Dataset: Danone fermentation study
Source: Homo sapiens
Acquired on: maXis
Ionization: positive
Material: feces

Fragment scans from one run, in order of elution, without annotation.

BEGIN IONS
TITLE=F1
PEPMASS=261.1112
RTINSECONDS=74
261.1102 999
192.0223 75
215.0146 53
105.0351 49
255.0084 49
141.0908 44
251.0806 40
196.0228 35
END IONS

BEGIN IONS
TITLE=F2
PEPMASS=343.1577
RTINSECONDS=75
163.0749 999
105.0327 250
164.0784 188
163.0499 73
341.2605 62
END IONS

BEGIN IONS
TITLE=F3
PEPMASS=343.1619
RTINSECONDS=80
163.0753 999
164.0791 145
105.0323 111
149.0627 45
303.9747 42
276.7149 35
283.0316 32
END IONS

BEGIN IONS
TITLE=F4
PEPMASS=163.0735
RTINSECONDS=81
163.0755 999
105.0331 603
139.9861 165
91.0386 63
118.9433 61
84.9596 55
95.0525 55
107.9958 51
113.9595 45
137.0110 45
136.9526 41
134.9668 39
83.0142 32
END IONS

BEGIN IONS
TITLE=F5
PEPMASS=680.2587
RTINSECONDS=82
365.1360 999
337.1045 657
366.1414 205
367.1476 56
338.1062 39
573.7352 36
370.0022 32
END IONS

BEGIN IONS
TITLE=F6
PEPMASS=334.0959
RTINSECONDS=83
149.0599 999
150.0629 151
105.0320 108
197.0137 87
112.0240 48
215.0239 41
300.8833 38
244.9846 37
151.0667 36
314.2022 32
96.9996 31
END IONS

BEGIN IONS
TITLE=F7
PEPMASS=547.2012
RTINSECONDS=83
337.1047 999
338.1064 180
233.0790 121
339.1123 75
301.2701 46
336.8972 41
415.9695 40
426.9794 40
451.0330 37
393.1625 36
339.0484 33
416.8362 33
240.9736 32
371.9218 31
END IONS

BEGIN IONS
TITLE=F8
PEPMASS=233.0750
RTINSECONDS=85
233.0778 999
105.0344 115
215.0245 39
209.0618 35
176.0366 16
210.9486 15
87.0478 14
145.0186 14
178.9833 14
163.0099 13
190.9596 13
218.0729 13
198.1907 12
187.1545 11
103.0378 11
179.0018 11
210.9761 10
220.0196 9
END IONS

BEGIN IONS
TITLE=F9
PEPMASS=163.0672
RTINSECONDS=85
105.0335 999
77.0383 146
120.9832 141
119.0014 113
139.9795 99
149.9707 75
END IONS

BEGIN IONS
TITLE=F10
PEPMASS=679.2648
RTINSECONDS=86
365.1358 999
337.1046 469
366.1411 184
338.1096 77
END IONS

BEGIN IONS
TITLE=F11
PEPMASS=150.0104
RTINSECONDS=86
105.0336 999
150.0122 522
106.0361 318
110.0092 117
113.9629 95
95.0482 76
144.9783 72
126.9952 61
END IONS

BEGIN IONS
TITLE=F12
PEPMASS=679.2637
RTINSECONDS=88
365.1364 999
337.1017 770
366.1412 180
366.1106 131
338.1071 60
367.1400 56
412.8012 42
126.0316 39
454.5505 38
201.0269 36
243.0991 36
374.9185 36
307.8753 35
586.9608 35
516.0389 33
522.4698 33
234.8772 32
178.9998 31
317.8529 31
END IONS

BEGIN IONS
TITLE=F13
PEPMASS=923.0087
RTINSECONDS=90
923.0112 999
789.9911 587
677.9769 363
247.9335 164
565.9656 156
321.9283 125
453.9481 104
433.9424 84
229.9234 81
790.9940 78
319.9346 75
245.9373 74
545.9567 73
657.9754 72
678.9741 61
299.9269 56
451.9518 55
175.9881 49
454.9362 49
248.9136 48
250.9140 47
341.9294 47
END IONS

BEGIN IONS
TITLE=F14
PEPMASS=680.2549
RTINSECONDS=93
365.1357 999
337.1030 550
366.1420 245
367.1434 69
338.1075 60
339.1130 50
526.0264 49
223.0610 45
575.5835 41
346.4129 37
500.8867 33
554.1241 33
END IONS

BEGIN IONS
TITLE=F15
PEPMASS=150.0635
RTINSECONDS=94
105.0341 999
150.0620 648
105.0194 172
106.0483 71
122.0214 54
END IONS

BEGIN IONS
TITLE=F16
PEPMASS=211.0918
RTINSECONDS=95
149.0599 999
105.0331 507
150.0615 215
141.0632 101
199.9855 80
157.0349 78
199.0679 75
183.0163 53
152.0589 50
198.0180 43
156.0335 37
END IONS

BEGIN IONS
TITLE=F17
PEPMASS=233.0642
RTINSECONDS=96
105.0328 999
209.0612 603
215.0163 420
218.0807 325
82.0362 317
179.0036 262
216.0290 214
167.0218 190
136.9353 166
211.0538 159
215.1286 135
END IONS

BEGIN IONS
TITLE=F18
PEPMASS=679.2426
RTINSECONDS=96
365.1353 999
337.1063 513
366.1373 234
338.1116 175
366.1043 75
337.3151 47
637.5781 43
368.1398 41
386.8452 41
485.1004 41
364.1487 38
337.3740 37
215.0135 36
281.7362 36
617.5095 35
338.0726 31
562.5013 31
616.4252 31
END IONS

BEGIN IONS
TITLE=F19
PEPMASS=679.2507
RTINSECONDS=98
365.1385 999
337.1038 406
366.1384 284
338.1043 94
365.0743 36
492.2850 34
END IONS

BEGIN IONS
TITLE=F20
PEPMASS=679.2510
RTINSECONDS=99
365.1359 999
337.1042 810
366.1385 205
338.1112 137
243.0955 71
662.9978 48
337.0606 42
137.1345 40
656.7866 34
553.9089 32
583.4550 32
604.9583 32
364.1443 31
604.2303 31
END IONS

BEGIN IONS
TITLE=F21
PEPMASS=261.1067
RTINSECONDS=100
261.1082 999
188.0673 76
181.0505 66
208.9112 64
182.9167 52
236.9527 49
105.0331 47
227.1556 47
215.0263 44
229.9555 39
END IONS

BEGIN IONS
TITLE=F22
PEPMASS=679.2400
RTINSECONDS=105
365.1379 999
337.1061 648
366.1371 254
338.1094 130
367.1396 124
438.7467 46
478.0383 43
538.1198 35
540.9715 35
338.0571 32
545.9472 31
265.8866 30
338.0265 30
598.9240 30
601.5277 30
END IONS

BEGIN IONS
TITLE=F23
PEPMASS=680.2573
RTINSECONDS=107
365.1351 999
337.1071 677
366.1331 249
338.1100 196
88.8835 49
584.9999 44
456.8478 40
577.1877 40
352.8427 38
462.8219 37
360.2220 36
446.9908 33
507.4953 33
286.0659 32
633.9245 31
END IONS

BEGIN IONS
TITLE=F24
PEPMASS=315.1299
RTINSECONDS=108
149.0597 999
150.0627 107
105.0326 104
END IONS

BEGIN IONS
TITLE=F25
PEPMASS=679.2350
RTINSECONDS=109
365.1358 999
337.1046 674
366.1392 320
338.1092 191
286.0627 58
526.4009 46
412.4335 40
242.9307 38
638.6227 37
485.0667 35
243.0972 34
435.0182 32
105.0360 31
479.4913 31
215.0319 30
339.0847 30
END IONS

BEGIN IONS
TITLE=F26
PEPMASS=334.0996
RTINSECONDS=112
149.0588 999
334.0974 279
150.0622 165
105.0345 93
331.0346 33
END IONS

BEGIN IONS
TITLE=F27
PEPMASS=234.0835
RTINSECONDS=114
172.9539 999
215.0246 810
163.0208 783
105.0347 729
212.9414 729
157.0851 702
185.0758 675
220.0603 675
135.9902 648
219.0235 621
138.0711 567
99.9855 540
216.0923 540
118.9989 513
164.0473 513
231.0199 486
213.9371 459
END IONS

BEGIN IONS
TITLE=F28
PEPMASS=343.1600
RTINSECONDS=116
163.0752 999
164.0800 166
105.0335 125
204.0935 44
205.0027 32
238.0949 32
150.0559 30
238.9943 30
END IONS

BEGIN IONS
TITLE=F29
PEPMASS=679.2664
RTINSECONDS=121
365.1347 999
337.1036 629
366.1373 206
338.1075 97
215.0257 50
367.1659 49
149.0606 38
341.9084 36
636.9669 35
266.9980 32
368.1496 32
446.0472 32
589.3582 31
END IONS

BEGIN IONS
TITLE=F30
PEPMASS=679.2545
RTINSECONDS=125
365.1349 999
337.1048 560
366.1390 308
338.1082 105
367.1387 58
END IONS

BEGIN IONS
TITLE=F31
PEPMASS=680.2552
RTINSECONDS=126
365.1382 999
337.1042 599
366.1385 306
367.1393 97
338.1082 69
365.0532 30
END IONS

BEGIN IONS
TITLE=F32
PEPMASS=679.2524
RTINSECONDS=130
365.1356 999
337.1044 635
366.1399 228
338.1058 125
622.8264 42
105.0340 37
330.9019 34
358.8310 34
391.7963 34
367.1389 33
561.9705 30
END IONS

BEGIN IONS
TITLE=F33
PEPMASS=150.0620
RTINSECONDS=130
105.0333 999
150.0652 535
103.8484 97
118.0352 89
132.0063 72
122.0124 57
131.9299 49
89.0645 46
135.0336 46
END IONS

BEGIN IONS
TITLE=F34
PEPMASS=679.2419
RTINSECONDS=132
365.1353 999
337.1035 644
366.1419 210
338.1082 138
601.1067 32
END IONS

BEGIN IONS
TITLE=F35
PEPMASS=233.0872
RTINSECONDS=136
105.0351 999
215.0225 768
210.0760 336
197.0146 307
168.9696 269
201.1044 269
217.1073 269
226.7550 269
210.8884 259
209.0571 221
194.0546 192
159.0166 182
117.9610 173
161.9576 173
123.1142 163
178.9981 163
216.0312 154
END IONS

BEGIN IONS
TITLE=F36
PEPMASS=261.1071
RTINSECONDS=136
188.0805 999
245.9104 639
111.9927 619
155.0015 479
184.1088 479
223.0468 479
95.0505 459
214.9185 459
98.9850 419
197.0081 419
226.8729 419
133.1022 379
204.0034 379
242.9055 359
178.9514 339
239.0177 320
END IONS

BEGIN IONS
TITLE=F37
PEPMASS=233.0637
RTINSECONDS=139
105.0339 999
209.0673 606
165.0450 416
200.2172 416
218.0717 392
141.9933 380
215.9985 309
198.0201 273
172.9438 202
211.0261 202
180.9391 190
END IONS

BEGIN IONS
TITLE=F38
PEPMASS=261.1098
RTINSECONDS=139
261.1120 999
215.0186 189
211.0830 113
223.0495 95
198.0147 91
220.9886 91
221.1044 88
183.0211 79
202.8669 66
217.9192 57
207.0965 54
187.1155 50
END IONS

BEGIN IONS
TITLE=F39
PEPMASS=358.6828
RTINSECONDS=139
163.0751 999
271.0074 111
349.6677 108
316.6595 106
216.1296 100
105.0392 94
334.2812 94
238.0558 91
302.0909 88
282.0764 86
104.9744 83
179.0847 80
216.8978 80
180.0869 68
141.0523 66
175.0759 66
164.0808 63
312.1764 63
343.0649 63
254.8508 57
155.1067 54
215.1172 54
END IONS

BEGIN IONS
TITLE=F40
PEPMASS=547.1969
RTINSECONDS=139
337.1061 999
233.0787 228
338.1098 177
526.9911 78
133.9700 54
371.0781 53
202.9719 49
421.1909 47
472.9924 47
339.9887 46
533.4994 45
139.0397 43
469.0512 43
483.0658 43
122.0329 42
358.0142 42
537.0159 42
212.9059 41
452.9656 41
427.0083 39
527.9943 39
339.1085 38
END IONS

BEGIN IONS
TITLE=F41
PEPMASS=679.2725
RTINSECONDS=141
365.1352 999
337.1071 529
366.1391 133
338.1061 96
339.1173 32
END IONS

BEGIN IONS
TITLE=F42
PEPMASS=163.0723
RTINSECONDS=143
163.0759 999
105.0322 623
116.9643 91
139.9828 85
95.0478 49
END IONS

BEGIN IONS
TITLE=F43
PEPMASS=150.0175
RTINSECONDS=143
105.0320 999
106.0372 210
147.0251 138
78.9855 127
131.9252 127
109.9629 94
122.0188 94
END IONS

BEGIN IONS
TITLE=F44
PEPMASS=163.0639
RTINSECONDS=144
105.0339 999
100.9717 212
117.0428 180
83.0471 152
119.9680 138
139.9826 124
106.0367 92
131.0385 92
133.9667 78
156.9809 74
END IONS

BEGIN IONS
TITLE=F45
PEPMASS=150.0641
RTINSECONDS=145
150.0611 999
105.0338 979
106.0397 182
77.0425 111
77.0299 103
81.0634 83
122.0100 71
132.0030 63
END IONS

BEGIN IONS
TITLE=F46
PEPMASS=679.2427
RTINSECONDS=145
365.1365 999
337.1041 342
366.1359 174
338.1109 84
367.1425 65
337.0205 35
518.1810 32
END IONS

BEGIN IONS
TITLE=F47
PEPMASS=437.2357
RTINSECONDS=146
437.2317 999
233.0787 126
334.1021 103
380.3799 82
207.0675 63
310.9132 61
301.0204 55
338.1078 55
399.0732 54
401.0412 52
260.9957 50
316.9439 46
193.0847 44
242.0500 44
197.1899 42
404.2919 42
409.0005 42
271.1405 40
332.9548 40
418.1055 40
369.9222 36
424.8391 36
END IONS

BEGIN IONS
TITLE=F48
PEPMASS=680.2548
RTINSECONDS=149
365.1355 999
337.1039 470
366.1385 230
338.1083 107
339.1121 72
366.0624 37
392.0923 35
END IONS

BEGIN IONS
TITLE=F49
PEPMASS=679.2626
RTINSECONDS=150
365.1367 999
337.1056 638
366.1400 312
338.1103 132
365.0692 44
654.7413 38
163.0812 37
321.9473 36
263.9680 31
365.1846 30
END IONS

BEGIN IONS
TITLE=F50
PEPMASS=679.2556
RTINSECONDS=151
365.1356 999
337.1030 554
366.1389 229
367.1388 99
451.0443 41
338.1053 41
368.1386 35
END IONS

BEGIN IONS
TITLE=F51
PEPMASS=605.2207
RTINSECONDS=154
605.2247 999
337.1068 129
366.1424 106
408.0624 73
602.2148 73
162.9940 71
180.0069 71
468.1608 65
558.6275 60
564.9266 56
133.0863 54
172.9519 54
334.0938 54
585.1415 54
308.9258 52
407.0492 52
484.4172 50
554.9266 50
575.1422 50
589.1677 48
273.9536 46
365.1227 46
END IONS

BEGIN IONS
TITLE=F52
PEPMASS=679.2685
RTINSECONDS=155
365.1364 999
337.1017 317
366.1459 199
338.1053 56
337.0527 41
END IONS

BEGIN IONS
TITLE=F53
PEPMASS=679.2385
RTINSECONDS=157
365.1350 999
337.1065 671
366.1404 336
338.1139 121
367.1442 67
364.9425 39
288.0960 36
397.4486 34
303.8882 33
339.1089 32
437.0488 32
503.3606 32
END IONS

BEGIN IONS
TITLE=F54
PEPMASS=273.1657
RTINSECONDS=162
273.1664 999
219.0832 105
214.1044 98
226.0525 95
123.0151 92
181.0521 92
265.0718 92
177.1028 89
157.0861 83
95.0846 80
222.9327 80
254.0763 74
207.0928 71
243.1199 71
269.0529 65
177.0021 58
167.1398 55
192.8898 52
253.3021 52
END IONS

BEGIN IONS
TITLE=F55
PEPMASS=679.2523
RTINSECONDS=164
365.1364 999
337.1035 437
366.1383 129
338.1057 79
END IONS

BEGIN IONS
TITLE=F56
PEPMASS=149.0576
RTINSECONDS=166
149.0591 999
105.0332 169
128.8419 20
98.9786 16
100.9553 15
138.0158 13
78.9970 12
93.0653 12
131.9889 12
97.0099 10
91.0723 9
130.0245 9
122.0214 8
106.0356 7
END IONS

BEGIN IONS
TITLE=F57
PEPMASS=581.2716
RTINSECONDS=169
267.1564 999
268.1643 444
337.1089 158
337.0860 135
406.9992 132
486.6515 113
267.0768 107
480.0799 107
149.0593 95
469.1159 88
234.0554 85
265.1262 85
327.0175 85
83.0500 82
324.9916 82
503.9766 82
181.0785 79
194.9097 76
368.0410 76
390.2042 72
417.0497 72
465.9431 72
END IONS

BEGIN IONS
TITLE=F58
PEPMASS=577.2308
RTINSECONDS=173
365.1377 999
337.1011 696
261.1091 568
577.2224 467
366.1367 323
338.1047 170
496.0481 157
414.9457 140
233.0818 124
265.1336 121
334.0120 121
470.0055 114
505.5867 111
286.0749 108
229.9241 104
499.4516 104
524.9808 104
365.1001 98
319.9335 88
477.8551 88
515.9095 88
167.0314 85
END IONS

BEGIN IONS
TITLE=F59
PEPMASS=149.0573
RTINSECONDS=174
149.0597 999
105.0339 241
121.0661 35
77.0412 26
106.0383 13
104.9915 12
END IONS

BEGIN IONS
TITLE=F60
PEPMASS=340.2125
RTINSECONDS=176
338.1086 999
163.0760 424
105.0342 116
256.9438 52
231.9543 45
106.0485 44
235.0894 40
259.1003 40
263.0059 40
142.9481 36
306.0943 36
338.0516 36
282.0322 35
177.1119 33
220.0117 31
207.0521 30
320.0299 30
END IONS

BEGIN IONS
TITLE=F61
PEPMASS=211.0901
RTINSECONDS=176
149.0615 999
105.0341 500
201.1001 92
109.0555 84
150.0613 79
125.0039 71
116.0054 66
174.9729 66
183.1391 66
147.1191 64
123.1148 43
146.9725 43
END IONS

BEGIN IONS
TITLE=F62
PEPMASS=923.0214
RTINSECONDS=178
923.0135 999
789.9878 505
677.9772 370
565.9641 124
247.9357 113
321.9290 100
453.9463 90
790.9908 76
451.9464 67
433.9419 57
341.9349 49
245.9391 46
319.9340 45
229.9203 43
657.9666 42
454.9329 41
248.9175 40
678.9794 40
807.9939 40
675.9777 36
175.9907 33
545.9537 33
END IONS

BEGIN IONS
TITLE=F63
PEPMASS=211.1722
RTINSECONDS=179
149.0577 999
105.0338 575
150.0655 247
149.0276 103
84.9603 85
167.1125 77
130.9885 72
178.1111 70
200.0367 70
108.0466 66
204.8599 63
136.0504 57
199.0237 57
199.0806 57
177.1655 50
204.9705 50
160.9892 48
194.1148 46
186.9705 42
193.1241 39
END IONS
